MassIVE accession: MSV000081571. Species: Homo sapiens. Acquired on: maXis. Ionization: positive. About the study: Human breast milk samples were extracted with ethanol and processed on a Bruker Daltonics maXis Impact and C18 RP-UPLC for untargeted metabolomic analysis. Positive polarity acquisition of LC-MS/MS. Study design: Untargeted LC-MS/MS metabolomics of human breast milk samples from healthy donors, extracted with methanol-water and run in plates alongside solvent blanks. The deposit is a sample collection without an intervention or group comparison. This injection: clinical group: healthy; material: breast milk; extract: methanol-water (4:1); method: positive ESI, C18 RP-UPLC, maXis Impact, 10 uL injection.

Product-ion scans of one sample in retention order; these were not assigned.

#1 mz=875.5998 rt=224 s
Peak m/z	129.102	157.134	158.136	183.149	184.149	185.125	211.144	244.092	258.151	286.178	287.175	313.189	428.213	585.351
height	21	66	10	39	9	18	47	11	11	100	26	12	24	10

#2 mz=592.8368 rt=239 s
Peak m/z	120.081	129.102	181.096	217.131	226.118	244.163	245.128	285.200	296.170	339.204	341.146	416.241	507.220	582.348
height	42	16	19	33	100	51	37	19	23	35	16	16	19	20

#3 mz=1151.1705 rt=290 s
Peak m/z	115.085	120.080	183.147	211.143	226.118	245.129	268.165	282.179	340.164	410.243	473.240	584.302	584.803	889.556
height	31	33	42	70	100	42	53	38	48	40	42	45	50	33

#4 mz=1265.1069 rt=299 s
Peak m/z	169.097	183.148	198.125	211.141	226.117	268.166	340.162	367.235	410.240	436.257	437.214	473.239	511.290	566.327
height	21	47	29	55	100	29	21	33	42	48	22	25	24	23

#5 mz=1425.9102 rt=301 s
Peak m/z	101.072	183.149	198.121	211.145	226.117	227.120	323.170	324.176	327.166	436.256	511.284	598.300	624.371	1059.628
height	15	31	16	43	100	15	25	15	15	57	31	17	33	16

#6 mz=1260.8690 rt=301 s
Peak m/z	110.069	183.148	211.142	226.119	268.164	282.183	323.171	339.198	367.238	410.248	436.253	480.311	624.366	1143.634
height	20	43	69	100	38	23	31	22	23	22	44	26	21	21

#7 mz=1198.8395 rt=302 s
Peak m/z	183.151	198.123	211.143	226.119	227.124	323.174	340.161	367.231	436.252	453.244	470.241	511.290	687.388	687.883
height	49	34	72	100	21	32	32	39	57	29	22	28	34	26

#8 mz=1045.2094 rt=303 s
Peak m/z	183.148	197.127	198.122	211.144	226.118	227.124	323.171	327.166	340.165	344.196	354.179	436.252	511.286	598.302
height	33	12	24	42	100	15	23	14	13	14	14	32	17	13

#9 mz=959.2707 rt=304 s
Peak m/z	183.147	198.124	211.146	226.119	226.152	227.120	245.129	323.169	340.163	354.178	410.239	436.254	511.284	716.360
height	62	26	48	100	20	22	24	22	22	25	23	33	23	21

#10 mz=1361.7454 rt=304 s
Peak m/z	169.095	183.149	198.124	211.147	226.118	268.163	354.174	367.234	410.240	436.255	453.243	549.345	599.313	862.471
height	24	25	16	30	100	32	21	35	33	31	26	17	17	23

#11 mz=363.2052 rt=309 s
Peak m/z	134.962	183.073	191.973	201.042	201.078	202.084	218.007	219.091	220.091	237.099	238.105	239.106	255.108	256.118
height	2	6	3	3	13	3	2	35	5	100	6	4	5	2

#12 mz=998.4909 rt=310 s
Peak m/z	183.148	211.148	226.119	227.119	268.127	286.138	323.172	327.167	354.174	399.222	436.255	453.245	511.286	624.364
height	52	38	100	18	21	28	34	23	24	18	22	17	23	20

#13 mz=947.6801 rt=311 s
Peak m/z	86.097	101.069	115.085	183.149	211.144	226.117	245.128	268.173	282.183	339.197	354.173	436.258	578.295	624.375
height	17	17	18	53	41	100	17	17	25	21	17	20	18	21

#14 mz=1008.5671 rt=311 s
Peak m/z	169.094	183.147	197.126	198.122	211.141	226.119	226.155	245.125	286.142	323.172	354.178	410.241	453.238	624.362
height	20	38	29	20	21	100	22	17	21	23	17	21	21	16

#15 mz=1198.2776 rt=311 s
Peak m/z	183.149	211.142	226.118	268.130	286.140	323.174	381.212	399.225	436.256	470.243	507.224	511.287	598.300	1143.653
height	38	35	100	56	39	26	50	39	37	23	24	22	31	27

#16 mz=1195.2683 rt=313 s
Peak m/z	183.149	211.142	226.119	268.129	286.139	323.171	327.168	381.214	399.224	436.253	507.226	598.307	624.369	1143.656
height	58	48	100	45	64	37	28	46	62	72	31	28	44	32

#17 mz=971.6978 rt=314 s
Peak m/z	155.119	169.135	183.147	197.128	205.123	211.144	226.116	231.113	323.167	327.168	452.288	470.250	598.303	624.368
height	22	25	43	22	22	45	100	21	19	20	19	21	32	31

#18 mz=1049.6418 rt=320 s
Peak m/z	169.134	183.148	198.123	211.142	226.119	268.166	323.170	327.168	354.180	396.221	410.246	436.256	572.328	624.377
height	21	31	21	50	100	24	23	27	50	18	17	28	17	27

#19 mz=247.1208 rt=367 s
Peak m/z	145.014	146.995	149.010	168.031	174.093	175.019	181.056	207.141	211.099	229.107	239.858	247.120
height	5	6	5	6	6	7	6	6	35	28	6	100

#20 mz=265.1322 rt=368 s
Peak m/z	125.936	144.005	149.011	163.027	163.085	169.061	211.099	212.098	229.108	247.121	247.224	248.123	261.141	265.131
height	3	2	3	4	3	2	33	5	31	53	2	6	3	100

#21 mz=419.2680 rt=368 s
Peak m/z	211.103	229.109	230.114	247.121	248.124	249.119	265.131	265.179	266.135	267.141	283.144	288.148	401.259	419.270
height	8	17	4	75	8	2	100	2	13	2	9	3	3	4

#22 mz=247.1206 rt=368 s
Peak m/z	116.991	134.976	143.007	165.118	184.986	185.058	197.067	199.012	205.066	211.106	229.110	247.122
height	11	7	9	7	10	8	8	8	9	32	17	100

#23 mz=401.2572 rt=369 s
Peak m/z	115.956	127.036	211.106	229.108	231.091	247.121	265.133	267.132	270.981	271.146	283.145	287.024	309.175	327.178
height	6	5	15	14	6	57	100	8	6	6	18	6	6	11

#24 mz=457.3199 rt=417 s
Peak m/z	239.133	257.142	258.145	275.153	276.156	277.185	293.163	294.166	311.174
height	17	20	4	100	14	7	45	6	5

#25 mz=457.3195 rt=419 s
Peak m/z	239.131	257.143	275.153	276.156	277.150	277.184	293.163	294.166	311.175
height	11	23	100	14	2	5	52	5	5

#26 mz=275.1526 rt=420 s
Peak m/z	110.978	127.006	129.989	133.018	139.997	165.015	179.998	203.065	228.246	233.117	239.132	257.141	258.156	275.152
height	3	3	2	2	2	3	3	2	2	3	27	33	3	100

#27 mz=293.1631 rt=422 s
Peak m/z	131.004	151.975	165.005	167.020	176.941	195.030	211.099	233.074	239.130	240.134	257.145	275.152	276.154	291.191
height	6	5	4	4	4	5	4	5	23	5	18	100	20	4

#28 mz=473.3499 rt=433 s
Peak m/z	167.021	217.128	223.047	267.164	285.173	285.244	303.183	304.186	321.195	322.192	322.223	322.726	359.211	377.217
height	24	38	60	16	27	14	100	24	27	15	42	17	86	50

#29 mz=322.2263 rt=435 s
Peak m/z	109.100	109.114	112.990	131.003	146.989	149.010	167.021	223.051	267.168	285.175	285.251	287.216	303.182	304.185
height	8	9	8	25	8	27	39	41	11	41	16	10	100	14

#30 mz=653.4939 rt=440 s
Peak m/z	184.073	194.115	325.236	326.239	327.243	335.705	351.251	352.248	353.264	362.690	375.722	412.204	438.054	650.440
height	3	8	100	23	4	4	82	18	4	4	4	3	5	3

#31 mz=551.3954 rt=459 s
Peak m/z	131.005	149.010	167.018	197.119	206.125	243.145	263.241	319.194	337.203	338.209	355.221	374.260	374.759	375.263
height	25	26	21	33	35	21	16	32	100	28	18	65	31	17

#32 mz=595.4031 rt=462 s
Peak m/z	301.200	317.179	318.182	319.186	335.189	336.193	337.202
height	5	78	18	3	100	21	3

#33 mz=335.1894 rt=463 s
Peak m/z	140.984	142.983	143.985	146.998	149.010	174.988	183.009	189.006	191.003	231.095	317.178	318.181	333.154	335.188
height	9	12	10	15	11	18	15	16	17	10	100	44	17	89

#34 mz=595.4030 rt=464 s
Peak m/z	301.212	313.267	317.178	318.182	319.186	335.190	335.253	335.278	336.192	337.199	353.199
height	2	2	63	14	3	100	3	2	17	5	6

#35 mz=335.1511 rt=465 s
Peak m/z	140.988	142.982	146.993	158.997	169.016	174.988	185.005	191.001	279.125	301.199	317.179	318.187	319.193	333.156
height	9	11	13	10	21	12	10	13	10	11	100	21	12	12

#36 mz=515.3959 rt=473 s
Peak m/z	112.029	121.034	149.012	223.049	231.141	295.195	313.204	331.215	332.222	333.225	350.255	350.758	387.241	388.248
height	62	13	14	100	43	13	25	93	12	11	35	22	25	12

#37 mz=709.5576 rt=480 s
Peak m/z	244.152	353.267	354.270	355.268	363.269	363.765	379.282	380.285	381.288
height	3	98	19	3	3	2	100	22	3

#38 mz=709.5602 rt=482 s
Peak m/z	353.266	354.269	355.272	379.282	380.285
height	100	19	2	74	18

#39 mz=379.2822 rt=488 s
Peak m/z	128.111	155.963	157.037	170.997	171.020	174.995	183.030	185.010	189.009	192.003	200.061	270.088	319.197	379.279
height	8	7	12	8	6	8	7	13	17	6	6	7	6	100

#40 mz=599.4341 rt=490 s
Peak m/z	319.194	320.198	337.205	338.210	339.228	355.216	356.215	357.252
height	22	3	100	20	3	19	5	2

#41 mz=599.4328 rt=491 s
Peak m/z	319.194	320.198	321.232	337.205	338.212	339.212	355.214	356.223
height	24	8	2	100	18	4	16	3

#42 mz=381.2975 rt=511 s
Peak m/z	116.984	131.000	143.000	153.021	167.036	170.995	174.989	185.012	189.005	191.001	195.067	199.028	203.021	205.020
height	26	32	24	37	30	44	54	70	100	28	32	59	61	27

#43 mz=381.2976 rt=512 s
Peak m/z	131.000	140.983	142.998	153.022	167.035	170.996	172.991	174.989	176.986	185.011	189.006	191.000	199.026	203.021
height	53	28	30	29	26	57	24	56	28	81	100	23	51	41

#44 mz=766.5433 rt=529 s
Peak m/z	164.014	184.074	185.078	203.181	265.249	339.287	340.294	341.312	393.301	625.520	626.526	627.530	628.536	766.543
height	18	28	11	15	20	34	14	24	14	100	41	40	19	20

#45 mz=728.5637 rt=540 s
Peak m/z	137.101	184.074	247.241	307.297	335.258	337.275	338.280	339.297	340.290	363.295	542.489	543.489	666.485	725.563
height	5	100	5	5	5	30	6	8	6	11	10	5	7	7

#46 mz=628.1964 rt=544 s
Peak m/z	223.067	225.045	266.996	281.048	285.013	299.065	301.056	341.016	355.070	356.067	357.074	359.029	360.028	371.097
height	38	12	10	14	47	33	8	10	100	22	14	19	8	11

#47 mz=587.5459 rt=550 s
Peak m/z	107.082	142.954	184.074	223.150	227.104	290.012	352.889	370.208	382.330	415.205	549.438	558.032	586.041	587.551
height	5	6	7	5	6	6	4	5	7	5	5	7	5	100

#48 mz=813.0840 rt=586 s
Peak m/z	175.134	184.074	233.177	331.212	387.237	389.255	447.297	448.296	505.336	563.382	564.384	621.425	679.470	737.503
height	7	100	7	4	4	5	5	5	9	7	6	8	5	9

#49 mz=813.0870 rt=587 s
Peak m/z	99.081	117.089	157.125	175.134	184.074	185.075	291.220	367.274	389.258	447.290	505.331	563.383	679.463	737.501
height	6	7	8	7	100	6	5	6	13	10	11	7	11	11

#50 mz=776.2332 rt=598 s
Peak m/z	223.064	225.043	281.054	285.013	299.063	300.068	341.019	355.072	356.070	357.071	359.030	371.101	429.086	445.120
height	36	19	18	32	55	16	14	100	37	17	51	27	18	12

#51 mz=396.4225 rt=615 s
Peak m/z	116.104	134.103	145.045	172.163	172.211	200.203	228.232	256.269	283.105	312.143	339.965	354.767	394.342	396.419
height	6	5	6	5	6	22	8	6	7	5	4	5	7	100

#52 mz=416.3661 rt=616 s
Peak m/z	107.049	122.071	123.079	150.068	151.076	152.080	163.110	164.083	165.092	177.090	191.107	192.112	205.121	416.365
height	3	4	3	19	100	13	2	3	4	5	26	4	4	20

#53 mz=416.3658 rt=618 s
Peak m/z	122.076	123.081	135.081	150.068	151.075	152.079	164.085	176.082	177.090	191.107	205.121	416.365
height	2	2	3	23	100	17	3	3	8	23	4	16

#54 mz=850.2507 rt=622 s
Peak m/z	223.064	225.042	239.097	281.051	299.061	341.021	355.068	356.075	359.027	360.033	371.101	372.108	373.085	429.090
height	29	30	14	16	44	19	100	33	27	15	40	14	24	36
